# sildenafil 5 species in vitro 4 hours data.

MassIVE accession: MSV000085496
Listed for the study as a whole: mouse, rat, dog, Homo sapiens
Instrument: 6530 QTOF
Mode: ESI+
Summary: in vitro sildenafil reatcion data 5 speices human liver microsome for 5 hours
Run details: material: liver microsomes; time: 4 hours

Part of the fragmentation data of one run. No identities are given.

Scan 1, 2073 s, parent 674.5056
* 100.086/8
* 101.062/4
* 115.075/23
* 117.091/100
* 118.094/11
* 149.134/3
* 157.121/4
* 171.133/4
* 175.128/10
* 184.070/8
* 185.053/4
* 203.063/4
* 231.128/5
* 291.130/4
* 295.235/5
* 325.127/5
* 337.171/4
* 359.208/6
* 451.257/4
* 514.322/4
* 514.395/4
* 617.250/4

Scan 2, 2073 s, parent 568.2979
* 100.048/100
* 101.053/13
* 105.069/20
* 115.078/8
* 117.062/5
* 133.026/5
* 133.092/4
* 145.103/4
* 147.081/5
* 147.122/4
* 153.054/4
* 159.111/5
* 185.157/5
* 199.135/6
* 233.147/4
* 325.124/9
* 326.127/4
* 337.200/5
* 345.270/5
* 359.217/5
* 511.261/4
* 568.300/4

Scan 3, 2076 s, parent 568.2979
* 100.048/100
* 101.053/13
* 109.105/7
* 113.062/4
* 115.072/12
* 117.057/3
* 133.101/4
* 135.112/5
* 161.126/3
* 171.063/3
* 171.113/4
* 183.118/4
* 187.084/3
* 199.109/4
* 213.090/3
* 241.158/3
* 263.142/5
* 295.165/3
* 325.126/13
* 357.161/3
* 511.326/3
* 551.268/4

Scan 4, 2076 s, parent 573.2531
* 100.047/2
* 107.089/1
* 109.099/1
* 111.043/1
* 123.119/1
* 133.088/2
* 191.065/1
* 216.105/2
* 217.093/1
* 247.144/1
* 253.105/2
* 271.114/7
* 272.120/1
* 325.123/3
* 343.137/31
* 344.139/6
* 485.182/1
* 486.204/1
* 501.230/12
* 502.236/5
* 503.320/2
* 573.252/100

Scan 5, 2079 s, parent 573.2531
* 105.070/2
* 109.101/2
* 115.078/1
* 123.074/1
* 133.096/1
* 145.101/1
* 181.101/2
* 198.136/1
* 215.082/1
* 239.147/1
* 253.120/2
* 256.178/1
* 271.115/5
* 281.143/2
* 325.126/3
* 326.124/2
* 343.136/35
* 344.143/7
* 485.204/3
* 501.233/14
* 502.241/3
* 573.252/100

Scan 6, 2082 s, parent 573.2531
* 101.059/1
* 107.083/1
* 111.082/1
* 115.075/1
* 121.103/3
* 170.090/1
* 187.114/2
* 213.123/1
* 253.150/1
* 271.115/5
* 273.117/1
* 276.138/1
* 325.125/5
* 343.136/32
* 344.139/2
* 345.139/1
* 371.168/1
* 485.200/3
* 501.232/13
* 502.232/4
* 503.240/1
* 573.251/100

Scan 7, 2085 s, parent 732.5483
* 101.096/4
* 115.075/14
* 117.091/84
* 118.097/7
* 125.000/5
* 157.122/3
* 175.135/12
* 177.127/3
* 181.031/2
* 184.073/100
* 185.078/6
* 233.174/4
* 271.116/2
* 309.226/2
* 325.123/7

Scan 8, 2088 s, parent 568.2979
* 100.048/100
* 101.057/25
* 107.051/4
* 107.085/4
* 131.075/5
* 133.084/5
* 145.100/3
* 147.077/3
* 162.097/4
* 167.099/3
* 181.092/3
* 187.117/6
* 189.121/3
* 201.049/3
* 231.122/3
* 253.141/4
* 257.122/4
* 263.149/4
* 281.139/4
* 325.133/7
* 333.193/4
* 364.393/5

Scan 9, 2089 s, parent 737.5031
* 105.074/1
* 178.057/1
* 313.272/1
* 325.125/1
* 465.181/1
* 737.501/100

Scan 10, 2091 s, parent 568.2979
* 100.048/100
* 101.059/23
* 103.070/4
* 109.060/4
* 123.079/4
* 133.085/4
* 145.095/4
* 147.075/4
* 170.164/3
* 187.128/4
* 213.126/5
* 227.091/3
* 237.069/4
* 251.141/3
* 255.222/4
* 266.168/3
* 271.114/4
* 277.196/3
* 283.258/9
* 291.209/3
* 325.125/6
* 377.200/3

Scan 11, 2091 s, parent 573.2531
* 101.059/4
* 103.039/1
* 107.086/1
* 109.101/1
* 121.100/2
* 157.095/2
* 215.129/1
* 237.122/1
* 251.181/1
* 253.107/2
* 253.147/1
* 271.114/5
* 283.263/1
* 284.261/1
* 325.129/4
* 343.137/27
* 344.142/5
* 345.134/1
* 485.196/2
* 501.231/13
* 502.240/5
* 573.251/100

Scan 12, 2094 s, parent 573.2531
* 125.061/1
* 133.098/1
* 143.082/2
* 151.071/1
* 153.086/1
* 175.035/1
* 215.124/2
* 253.101/1
* 254.110/1
* 271.119/3
* 271.160/1
* 272.120/1
* 283.262/1
* 284.264/1
* 325.128/3
* 327.201/1
* 343.136/33
* 344.142/5
* 485.182/3
* 501.232/16
* 502.237/5
* 573.251/100

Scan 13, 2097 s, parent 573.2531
* 101.062/2
* 107.045/1
* 109.100/2
* 121.100/1
* 137.099/1
* 149.029/2
* 174.138/1
* 221.131/1
* 253.103/2
* 255.173/1
* 271.113/3
* 272.120/1
* 325.125/4
* 343.138/36
* 343.269/1
* 344.144/5
* 345.134/1
* 379.230/1
* 485.200/2
* 501.232/13
* 502.231/5
* 573.253/100

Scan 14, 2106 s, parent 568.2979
* 100.047/100
* 101.051/16
* 105.070/17
* 108.085/4
* 111.043/4
* 113.059/5
* 115.075/4
* 117.053/5
* 125.063/5
* 133.086/8
* 149.129/4
* 157.096/4
* 159.075/4
* 181.099/4
* 183.107/5
* 187.113/4
* 195.110/4
* 209.093/4
* 219.136/4
* 223.115/6
* 233.132/4
* 333.171/4

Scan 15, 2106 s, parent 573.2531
* 115.074/1
* 117.070/1
* 119.088/2
* 131.081/2
* 152.040/1
* 173.054/2
* 187.145/2
* 195.080/1
* 221.146/1
* 251.101/2
* 253.103/1
* 254.109/2
* 265.097/1
* 271.117/4
* 325.127/4
* 343.138/26
* 344.141/6
* 345.148/1
* 485.196/2
* 501.232/13
* 502.230/3
* 573.251/100

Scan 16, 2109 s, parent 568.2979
* 100.048/100
* 101.060/14
* 105.071/18
* 107.079/3
* 113.061/4
* 117.054/4
* 123.081/3
* 133.083/7
* 134.089/3
* 147.083/4
* 177.109/3
* 179.142/3
* 199.108/5
* 205.090/4
* 207.119/4
* 266.163/4
* 271.154/3
* 273.126/3
* 277.170/4
* 288.148/3
* 325.122/7
* 523.251/4

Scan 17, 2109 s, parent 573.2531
* 105.070/2
* 109.099/3
* 119.084/1
* 123.041/1
* 133.096/1
* 135.118/1
* 147.115/1
* 151.114/1
* 179.076/1
* 185.127/1
* 215.126/1
* 271.117/9
* 291.196/1
* 325.124/3
* 343.136/29
* 344.139/7
* 345.151/2
* 413.184/1
* 501.229/13
* 502.232/4
* 503.240/2
* 573.251/100

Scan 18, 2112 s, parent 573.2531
* 105.068/2
* 121.098/2
* 125.058/2
* 143.089/1
* 147.116/2
* 151.107/1
* 185.131/1
* 215.119/1
* 253.109/3
* 253.153/2
* 271.115/7
* 272.115/1
* 284.263/1
* 325.127/4
* 343.137/29
* 344.144/7
* 429.218/2
* 485.199/3
* 501.233/16
* 502.228/3
* 557.313/1
* 573.253/100

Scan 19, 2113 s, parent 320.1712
* 100.048/100
* 101.044/16
* 105.066/12
* 109.102/69
* 110.100/35
* 117.063/14
* 125.052/18
* 129.069/10
* 144.095/35
* 147.121/12
* 150.110/22
* 157.096/27
* 167.088/11
* 192.087/13
* 202.088/13
* 206.105/25
* 208.873/11
* 211.095/23
* 236.152/23
* 237.219/17
* 262.123/33
* 303.139/10

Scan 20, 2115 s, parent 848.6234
* 101.098/6
* 105.070/35
* 115.076/14
* 117.091/100
* 118.094/10
* 121.062/4
* 131.084/10
* 133.086/29
* 146.982/21
* 147.082/8
* 157.122/3
* 175.132/22
* 177.111/8
* 225.126/21
* 233.174/5
* 251.140/3
* 269.156/7
* 597.479/7
* 598.484/7
* 721.477/6
* 722.492/4
* 780.552/5

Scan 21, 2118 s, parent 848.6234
* 101.095/5
* 105.070/63
* 106.072/7
* 115.074/14
* 117.092/100
* 118.094/5
* 121.064/9
* 131.086/9
* 133.088/32
* 146.982/20
* 147.082/8
* 149.095/11
* 175.133/21
* 191.105/5
* 225.127/23
* 226.129/4
* 251.137/4
* 269.153/7
* 373.207/4
* 597.477/6
* 598.491/5
* 721.476/5

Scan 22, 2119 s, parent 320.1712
* 100.047/100
* 105.073/20
* 107.080/7
* 109.103/6
* 115.068/13
* 117.065/17
* 119.043/16
* 119.087/20
* 121.098/7
* 125.058/6
* 125.102/9
* 147.116/7
* 155.088/14
* 156.092/8
* 157.081/16
* 184.105/9
* 211.111/11
* 222.150/8
* 229.098/13
* 239.142/5
* 256.112/5
* 262.246/8

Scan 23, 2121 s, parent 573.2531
* 100.049/2
* 101.058/1
* 109.100/2
* 125.092/1
* 131.075/1
* 135.111/1
* 193.109/1
* 209.128/1
* 215.130/2
* 253.107/2
* 271.115/3
* 325.129/4
* 343.136/31
* 344.140/6
* 413.177/1
* 455.335/2
* 457.197/1
* 485.202/1
* 486.204/1
* 501.230/13
* 502.235/3
* 573.251/100

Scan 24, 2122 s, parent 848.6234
* 101.094/10
* 105.070/60
* 115.075/28
* 117.090/100
* 118.090/6
* 121.064/14
* 131.072/6
* 133.087/30
* 146.982/19
* 157.120/8
* 175.133/21
* 176.134/5
* 177.113/7
* 181.084/5
* 184.075/7
* 225.126/26
* 233.151/5
* 327.154/5
* 577.509/5
* 597.482/6
* 599.497/7
* 721.484/6

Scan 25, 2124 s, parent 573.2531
* 105.071/2
* 107.085/1
* 109.091/2
* 133.090/2
* 151.105/2
* 171.119/1
* 187.111/1
* 223.127/1
* 253.103/2
* 271.115/5
* 285.149/1
* 325.120/4
* 343.136/33
* 344.141/6
* 457.205/1
* 485.201/2
* 495.321/1
* 501.231/12
* 502.233/7
* 503.247/1
* 505.326/1
* 573.252/100

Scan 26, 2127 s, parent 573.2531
* 100.046/1
* 102.070/2
* 107.085/1
* 109.099/2
* 123.115/1
* 147.077/1
* 195.058/1
* 213.175/1
* 217.104/1
* 221.135/1
* 223.103/1
* 237.163/1
* 253.103/3
* 254.120/1
* 271.116/5
* 325.125/4
* 343.137/30
* 344.141/5
* 345.139/1
* 501.232/13
* 502.238/3
* 573.251/100

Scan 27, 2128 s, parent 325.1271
* 107.085/19
* 109.100/100
* 111.078/34
* 118.074/28
* 121.063/15
* 133.106/27
* 142.061/19
* 147.119/17
* 153.065/35
* 154.972/23
* 157.095/33
* 165.067/34
* 170.114/21
* 184.084/54
* 184.121/25
* 186.222/15
* 196.081/15
* 196.120/19
* 201.109/27
* 225.123/27
* 235.114/29
* 237.154/15

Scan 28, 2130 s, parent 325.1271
* 103.053/27
* 109.097/46
* 113.072/30
* 115.048/34
* 116.052/33
* 118.073/58
* 128.062/38
* 133.100/43
* 135.114/45
* 151.005/51
* 153.078/41
* 155.090/100
* 161.105/46
* 162.095/34
* 179.079/35
* 181.101/52
* 189.071/42
* 195.070/40
* 197.080/28
* 222.105/71
* 258.243/29
* 312.153/34

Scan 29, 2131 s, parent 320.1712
* 100.048/100
* 101.048/10
* 105.071/14
* 107.084/34
* 108.045/36
* 109.065/16
* 127.034/24
* 131.086/22
* 132.080/16
* 133.062/10
* 133.109/13
* 135.102/13
* 144.085/14
* 156.089/20
* 171.082/13
* 183.070/15
* 183.110/29
* 189.046/10
* 198.067/48
* 216.093/18
* 218.106/10
* 219.116/12

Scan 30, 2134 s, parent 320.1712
* 100.049/100
* 106.072/25
* 108.065/7
* 121.103/42
* 125.058/47
* 127.048/7
* 131.085/40
* 133.098/36
* 133.137/8
* 143.076/38
* 143.107/10
* 149.021/16
* 152.003/11
* 153.072/49
* 165.066/26
* 171.076/12
* 199.054/14
* 207.081/23
* 215.085/11
* 221.128/17
* 236.153/13
* 237.224/7

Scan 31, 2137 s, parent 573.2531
* 107.082/2
* 123.116/2
* 132.087/1
* 145.099/1
* 173.128/3
* 253.104/3
* 253.144/1
* 271.116/6
* 281.189/1
* 325.126/4
* 326.128/1
* 335.100/1
* 343.134/32
* 344.140/5
* 413.179/2
* 429.212/1
* 485.196/2
* 486.201/1
* 501.230/14
* 502.228/4
* 503.229/2
* 573.252/100

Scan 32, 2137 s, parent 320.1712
* 100.049/100
* 101.051/42
* 105.068/36
* 107.084/28
* 109.097/20
* 119.086/16
* 120.091/29
* 121.099/28
* 123.078/32
* 125.057/25
* 129.064/24
* 132.083/19
* 134.100/17
* 144.084/16
* 152.056/16
* 157.061/19
* 167.083/37
* 194.076/23
* 200.118/20
* 220.120/22
* 263.169/20
* 291.125/28

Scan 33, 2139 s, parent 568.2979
* 100.047/100
* 101.052/11
* 105.066/3
* 105.108/3
* 107.086/3
* 124.999/22
* 129.053/4
* 131.082/3
* 133.091/9
* 143.069/4
* 147.076/3
* 157.098/5
* 175.103/3
* 184.073/58
* 185.082/8
* 215.122/8
* 225.127/4
* 251.136/4
* 265.160/3
* 285.188/4
* 311.300/3
* 466.296/6

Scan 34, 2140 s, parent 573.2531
* 100.046/1
* 109.098/1
* 133.093/2
* 161.130/2
* 185.130/1
* 209.132/2
* 211.144/2
* 228.193/2
* 251.177/1
* 253.100/2
* 265.185/1
* 271.114/4
* 272.113/2
* 325.127/3
* 343.137/34
* 344.139/4
* 345.146/1
* 485.194/2
* 499.033/1
* 501.229/17
* 502.233/6
* 573.250/100

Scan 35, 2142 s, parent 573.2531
* 109.104/1
* 113.059/1
* 159.114/1
* 171.113/1
* 197.129/1
* 199.151/1
* 207.121/1
* 223.125/1
* 237.157/2
* 251.094/1
* 253.102/2
* 271.116/6
* 272.112/1
* 325.122/4
* 343.137/33
* 344.140/5
* 345.138/1
* 485.194/1
* 501.230/16
* 502.232/4
* 503.240/1
* 573.252/100

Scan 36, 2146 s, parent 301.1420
* 105.070/26
* 107.086/100
* 108.964/15
* 109.061/43
* 117.018/35
* 117.067/85
* 119.085/52
* 121.111/22
* 122.944/38
* 123.061/31
* 123.092/15
* 141.067/34
* 143.085/25
* 147.041/24
* 157.105/21
* 158.115/19
* 179.085/18
* 181.785/16
* 205.107/22
* 211.095/18
* 224.028/28
* 227.113/28

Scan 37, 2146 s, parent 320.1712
* 100.050/100
* 101.050/37
* 105.038/11
* 110.099/31
* 112.048/29
* 117.071/23
* 125.063/37
* 125.153/7
* 131.081/9
* 141.069/11
* 143.083/35
* 144.101/10
* 146.959/10
* 164.137/8
* 167.087/11
* 171.084/12
* 171.123/9
* 191.106/6
* 205.096/21
* 215.141/14
* 235.162/11
* 291.143/8

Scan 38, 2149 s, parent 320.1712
* 100.047/100
* 100.094/5
* 106.065/4
* 108.081/10
* 109.060/3
* 109.101/4
* 117.073/3
* 119.086/12
* 120.085/11
* 125.056/16
* 133.067/3
* 136.835/4
* 142.070/4
* 144.089/5
* 145.102/6
* 149.129/6
* 165.069/9
* 169.101/3
* 195.121/10
* 206.106/7
* 239.104/8
* 239.150/4

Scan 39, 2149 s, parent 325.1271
* 105.065/19
* 107.089/100
* 109.104/49
* 116.059/18
* 119.030/27
* 121.102/83
* 123.081/20
* 123.111/26
* 133.100/39
* 146.099/16
* 154.080/28
* 155.080/21
* 178.874/34
* 181.065/63
* 193.063/19
* 195.074/23
* 214.120/28
* 215.021/73
* 240.129/48
* 252.101/16
* 263.147/15
* 266.081/14

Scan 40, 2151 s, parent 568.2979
* 100.048/100
* 101.046/5
* 104.104/6
* 105.073/5
* 113.061/5
* 117.066/5
* 121.060/4
* 125.000/4
* 125.098/4
* 133.089/10
* 143.067/4
* 173.135/3
* 184.072/26
* 187.111/3
* 189.121/8
* 201.134/3
* 215.132/14
* 227.200/4
* 235.156/3
* 272.111/3
* 311.293/5
* 325.126/3

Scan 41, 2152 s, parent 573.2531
* 100.046/1
* 101.060/2
* 107.085/2
* 133.090/4
* 147.077/1
* 193.102/1
* 215.181/1
* 239.144/1
* 253.103/2
* 253.188/1
* 255.172/2
* 271.113/4
* 272.123/2
* 325.125/3
* 326.208/1
* 343.137/28
* 344.142/6
* 345.143/1
* 485.201/1
* 501.230/12
* 502.235/3
* 573.250/100

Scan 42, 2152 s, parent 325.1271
* 105.030/31
* 105.068/64
* 107.083/82
* 108.089/52
* 109.100/62
* 111.079/26
* 129.065/47
* 138.098/35
* 141.070/36
* 146.066/30
* 147.111/100
* 157.100/31
* 171.097/38
* 173.093/72
* 174.093/18
* 179.081/34
* 180.092/18
* 222.096/31
* 237.166/30
* 257.147/19
* 267.168/27
* 275.101/18

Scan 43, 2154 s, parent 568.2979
* 100.048/100
* 101.046/19
* 102.063/5
* 113.056/4
* 125.060/4
* 127.036/3
* 133.088/9
* 145.102/4
* 147.124/3
* 154.091/3
* 167.061/3
* 184.073/9
* 193.094/3
* 215.130/5
* 220.115/4
* 235.147/3
* 241.154/4
* 251.130/3
* 291.162/3
* 311.299/4
* 325.130/3
* 511.330/3

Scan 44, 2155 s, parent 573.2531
* 100.051/1
* 105.067/2
* 107.090/1
* 111.047/1
* 133.088/5
* 144.070/1
* 155.085/2
* 195.123/1
* 225.157/1
* 235.127/1
* 237.169/1
* 249.128/1
* 253.107/3
* 271.110/6
* 272.110/1
* 325.129/2
* 343.138/32
* 344.143/5
* 485.201/2
* 501.227/14
* 502.232/4
* 573.252/100

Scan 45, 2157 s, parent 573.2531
* 105.070/1
* 107.085/2
* 109.098/1
* 133.090/4
* 140.044/1
* 187.107/1
* 199.113/2
* 213.091/1
* 225.166/1
* 253.110/2
* 271.112/4
* 325.125/2
* 343.136/31
* 344.142/6
* 345.145/2
* 347.336/1
* 413.178/1
* 485.192/2
* 501.231/12
* 502.237/5
* 503.237/1
* 573.251/100

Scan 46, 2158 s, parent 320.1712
* 100.048/100
* 105.069/18
* 107.085/16
* 121.851/2
* 125.056/9
* 131.082/5
* 143.087/2
* 149.096/3
* 165.091/6
* 172.056/4
* 177.055/14
* 187.075/3
* 194.061/18
* 204.789/2
* 248.191/3
* 260.148/3
* 285.778/4

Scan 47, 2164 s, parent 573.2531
* 100.053/1
* 105.067/3
* 109.102/1
* 129.063/1
* 133.086/3
* 183.077/1
* 191.105/1
* 210.135/1
* 237.144/1
* 245.039/1
* 271.116/4
* 273.123/1
* 325.125/2
* 343.137/27
* 344.139/7
* 345.143/2
* 457.194/1
* 485.194/3
* 486.201/2
* 501.232/12
* 502.240/5
* 573.251/100

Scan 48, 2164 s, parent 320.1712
* 100.047/100
* 101.032/19
* 107.085/19
* 119.081/18
* 123.047/9
* 123.107/6
* 125.060/14
* 127.033/9
* 131.074/4
* 133.097/12
* 142.077/4
* 145.092/10
* 156.081/13
* 168.097/9
* 219.110/6
* 221.131/9
* 234.126/6
* 235.152/6
* 235.184/4
* 271.341/6
* 293.103/19
* 308.149/18

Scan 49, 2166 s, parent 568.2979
* 100.048/100
* 101.057/17
* 107.083/9
* 109.059/4
* 109.094/4
* 111.041/4
* 113.057/4
* 121.100/3
* 125.003/5
* 131.073/4
* 133.085/11
* 143.075/5
* 159.116/7
* 161.079/5
* 184.073/15
* 261.120/4
* 263.154/3
* 267.164/3
* 275.165/5
* 305.199/3
* 325.129/8
* 329.180/4

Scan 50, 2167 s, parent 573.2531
* 105.071/7
* 121.101/2
* 133.099/3
* 173.132/3
* 195.109/2
* 203.101/1
* 214.118/1
* 253.106/4
* 256.168/1
* 271.117/6
* 283.198/2
* 289.131/1
* 325.129/2
* 343.136/32
* 344.138/5
* 345.141/2
* 485.203/1
* 501.230/15
* 502.154/1
* 502.241/4
* 503.238/1
* 573.251/100

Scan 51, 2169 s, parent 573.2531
* 105.070/12
* 109.105/3
* 113.061/1
* 119.084/1
* 121.062/1
* 133.095/1
* 157.102/1
* 159.113/2
* 161.101/1
* 171.084/2
* 236.111/1
* 251.145/1
* 253.101/2
* 271.117/3
* 325.125/4
* 343.137/27
* 344.139/4
* 413.185/1
* 485.194/2
* 501.230/11
* 502.227/4
* 573.251/100

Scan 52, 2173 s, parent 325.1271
* 105.068/98
* 109.073/19
* 109.092/16
* 117.070/56
* 118.072/30
* 123.116/100
* 127.048/53
* 135.091/29
* 136.089/22
* 147.079/26
* 165.070/29
* 171.083/42
* 174.125/23
* 182.105/30
* 187.101/46
* 189.057/16
* 191.069/37
* 196.119/18
* 210.198/14
* 221.090/36
* 235.145/36
* 268.104/32

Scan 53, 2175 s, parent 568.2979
* 100.048/100
* 100.101/3
* 101.049/15
* 103.049/6
* 107.080/4
* 109.098/4
* 113.057/4
* 115.075/4
* 127.073/4
* 133.085/13
* 135.083/4
* 135.116/4
* 147.078/4
* 157.099/3
* 159.115/4
* 171.065/6
* 171.117/4
* 173.127/5
* 184.074/9
* 277.090/3
* 285.152/3
* 325.123/5

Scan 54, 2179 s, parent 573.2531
* 103.051/1
* 105.072/4
* 109.095/1
* 131.086/1
* 159.118/1
* 191.063/1
* 210.132/1
* 253.110/3
* 271.118/4
* 289.126/1
* 313.191/1
* 325.126/4
* 343.136/34
* 344.135/6
* 345.133/1
* 441.203/1
* 457.208/1
* 485.199/2
* 501.229/12
* 502.238/5
* 503.232/1
* 573.252/100

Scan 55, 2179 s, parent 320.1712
* 100.050/100
* 100.094/5
* 101.055/21
* 105.069/20
* 107.091/6
* 120.081/16
* 121.046/23
* 123.123/5
* 125.021/27
* 125.062/4
* 132.094/4
* 133.089/11
* 135.040/4
* 145.096/31
* 147.096/30
* 165.088/14
* 171.059/36
* 190.123/9
* 202.094/10
* 206.087/12
* 209.134/5
* 236.138/9

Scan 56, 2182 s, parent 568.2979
* 100.048/100
* 100.127/2
* 101.054/15
* 103.040/12
* 107.092/2
* 109.102/2
* 125.001/5
* 131.085/3
* 133.086/8
* 143.071/5
* 147.073/2
* 147.115/2
* 161.092/3
* 163.072/3
* 173.128/4
* 239.138/2
* 243.134/2
* 249.122/2
* 267.118/3
* 271.116/3
* 277.121/3
* 325.116/6

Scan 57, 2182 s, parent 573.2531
* 105.068/2
* 106.072/1
* 107.085/2
* 109.099/2
* 112.007/1
* 143.083/2
* 213.156/1
* 237.125/1
* 239.160/1
* 253.103/1
* 265.142/1
* 271.114/5
* 272.120/1
* 325.126/3
* 343.136/32
* 344.138/5
* 345.139/2
* 485.194/2
* 501.229/18
* 502.235/3
* 517.370/2
* 573.252/100

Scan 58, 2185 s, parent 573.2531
* 105.070/4
* 123.080/1
* 123.116/1
* 131.081/1
* 133.094/1
* 149.126/1
* 161.095/1
* 181.095/1
* 187.130/1
* 199.147/1
* 227.082/1
* 271.114/5
* 271.163/1
* 277.116/1
* 325.126/3
* 343.135/29
* 344.139/4
* 485.199/2
* 501.229/13
* 502.232/3
* 503.241/1
* 573.252/100

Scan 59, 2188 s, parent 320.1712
* 100.046/87
* 100.932/10
* 101.053/77
* 105.073/25
* 106.065/16
* 113.055/42
* 117.066/100
* 128.059/17
* 131.051/26
* 141.079/8
* 143.026/24
* 146.073/33
* 149.106/27
* 158.096/12
* 161.093/16
* 173.094/12
* 194.112/27
* 201.131/12
* 205.101/17
* 216.148/43
* 217.095/23
* 218.114/47

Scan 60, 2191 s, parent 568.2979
* 100.048/100
* 101.050/13
* 105.031/3
* 107.084/5
* 111.045/4
* 121.065/4
* 125.098/2
* 131.086/3
* 133.085/13
* 146.977/3
* 173.091/2
* 184.074/5
* 213.161/3
* 225.123/3
* 227.145/3
* 233.134/2
* 239.139/4
* 247.147/3
* 255.164/3
* 273.152/3
* 286.130/3
* 325.127/5

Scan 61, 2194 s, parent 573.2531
* 100.048/1
* 101.056/1
* 105.069/1
* 107.082/1
* 109.065/1
* 109.097/2
* 121.060/1
* 126.063/1
* 131.082/1
* 133.088/2
* 210.130/1
* 253.104/1
* 271.117/6
* 325.128/5
* 325.208/1
* 343.135/27
* 344.143/5
* 485.196/3
* 501.230/15
* 502.232/5
* 503.236/2
* 573.251/100

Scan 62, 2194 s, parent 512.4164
* 109.098/33
* 115.055/19
* 116.081/21
* 121.103/27
* 133.086/100
* 135.081/21
* 136.043/24
* 137.093/21
* 145.102/19
* 159.075/21
* 162.062/20
* 163.148/19
* 167.070/34
* 189.112/22
* 191.172/23
* 221.129/61
* 222.132/43
* 255.218/19
* 256.060/20
* 311.187/22
* 379.192/22
* 481.237/19

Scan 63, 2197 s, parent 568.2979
* 100.048/100
* 100.121/3
* 101.054/10
* 111.042/4
* 121.098/2
* 122.058/3
* 125.063/10
* 133.089/5
* 143.069/2
* 161.127/3
* 177.089/3
* 183.113/3
* 184.073/8
* 207.992/2
* 218.154/3
* 231.104/3
* 237.162/2
* 251.162/2
* 261.159/2
* 285.147/2
* 301.135/3
* 325.124/4
